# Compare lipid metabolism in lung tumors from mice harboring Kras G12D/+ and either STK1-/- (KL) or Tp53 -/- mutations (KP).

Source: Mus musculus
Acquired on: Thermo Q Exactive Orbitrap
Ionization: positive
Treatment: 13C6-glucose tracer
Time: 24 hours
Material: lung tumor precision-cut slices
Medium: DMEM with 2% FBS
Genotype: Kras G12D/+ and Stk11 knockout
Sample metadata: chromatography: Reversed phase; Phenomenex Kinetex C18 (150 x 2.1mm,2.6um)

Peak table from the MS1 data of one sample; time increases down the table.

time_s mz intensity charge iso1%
926 676.624 4.1e6 1 46
926 955.852 1.3e6 - -
926 1512.432 8.7e5 1 77
927 674.734 4.8e6 1 46
927 684.767 3.0e6 1 41
927 967.758 2.5e6 - -
927 861.729 1.1e6 - -
927 660.687 9.1e6 1 42
927 680.754 3.5e6 1 49
927 674.642 2.7e6 1 55
927 688.781 1.1e6 1 31
928 664.700 8.1e6 1 52
928 1443.006 1.2e6 1 88
928 1511.429 8.5e5 - -
928 678.747 2.9e6 1 62
928 759.624 2.3e6 - -
928 760.627 1.9e6 - -
928 1425.981 1.0e6 - -
929 765.644 1.3e6 1 42
929 758.620 1.2e6 - -
929 779.747 1.1e6 - -
929 761.630 3.0e6 1 55
929 696.686 9.1e5 1 57
930 825.746 1.6e6 - -
930 946.727 1.3e6 1 61
930 961.805 9.5e5 - -
930 712.587 8.8e5 - -
930 815.700 5.5e6 - -
930 813.684 4.6e6 1 54
930 756.613 1.9e6 1 50
930 811.669 1.8e6 1 43
930 824.743 1.7e6 - -
930 831.766 1.6e6 - -
930 786.601 9.7e5 - -
930 810.600 9.3e5 - -
931 898.700 1.0e6 1 55
932 864.802 2.3e6 - -
932 899.764 2.2e6 1 43
932 901.707 1.2e6 1 46
933 678.676 3.8e6 1 53
933 932.806 2.2e6 1 71
933 863.744 1.2e6 1 58
933 783.718 1.2e6 - -
933 903.778 1.1e6 - -
933 695.642 8.9e5 - -
933 827.693 8.5e5 - -
933 823.740 5.1e6 - -
933 828.742 2.1e6 1 54
933 897.695 2.0e6 - -
933 827.753 1.5e6 1 19
933 826.749 1.0e6 - -
934 865.805 1.5e6 1 37
934 1004.863 1.0e6 - -
935 687.614 5.0e6 1 38
935 685.608 3.4e6 1 67
935 900.704 2.3e6 - -
935 697.589 1.5e6 1 61
935 904.775 1.2e6 - -
935 905.780 1.2e6 - -
935 780.708 9.5e5 1 58
935 609.581 8.8e5 1 51
935 682.598 1.9e6 1 51
936 910.785 6.8e6 1 64
936 664.660 4.8e6 - -
936 1054.296 2.8e6 1 90
936 626.608 1.2e6 1 57
936 646.649 3.9e6 1 55
936 989.921 1.9e6 - -
937 665.663 2.4e6 1 36
937 912.792 1.6e6 1 41
937 896.769 1.6e6 - -
937 915.796 9.9e5 1 70
938 953.757 2.0e6 1 71
938 728.634 1.1e6 1 56
938 979.764 8.0e5 - -
938 920.759 1.5e6 - -
938 829.761 1.0e6 - -
938 956.807 9.8e5 - -
939 914.793 1.8e6 - -
939 857.733 1.3e6 1 61
939 700.623 9.0e5 - -
939 742.649 7.9e6 1 53
939 893.700 4.5e6 - -
939 977.757 2.3e6 1 74
939 991.928 1.0e6 1 46
939 600.507 8.5e5 - -
940 735.624 1.2e6 - -
940 878.762 1.2e6 - -
940 895.705 9.7e5 - -
940 986.911 2.2e6 - -
940 736.627 1.6e6 - -
940 826.689 1.3e6 - -
940 855.744 1.0e6 - -
940 830.765 8.1e5 - -
941 928.744 7.7e6 - -
941 738.634 1.0e6 - -
941 732.613 1.8e6 1 58
941 955.851 8.7e5 - -
943 737.630 1.6e6 - -
943 823.679 1.1e6 - -
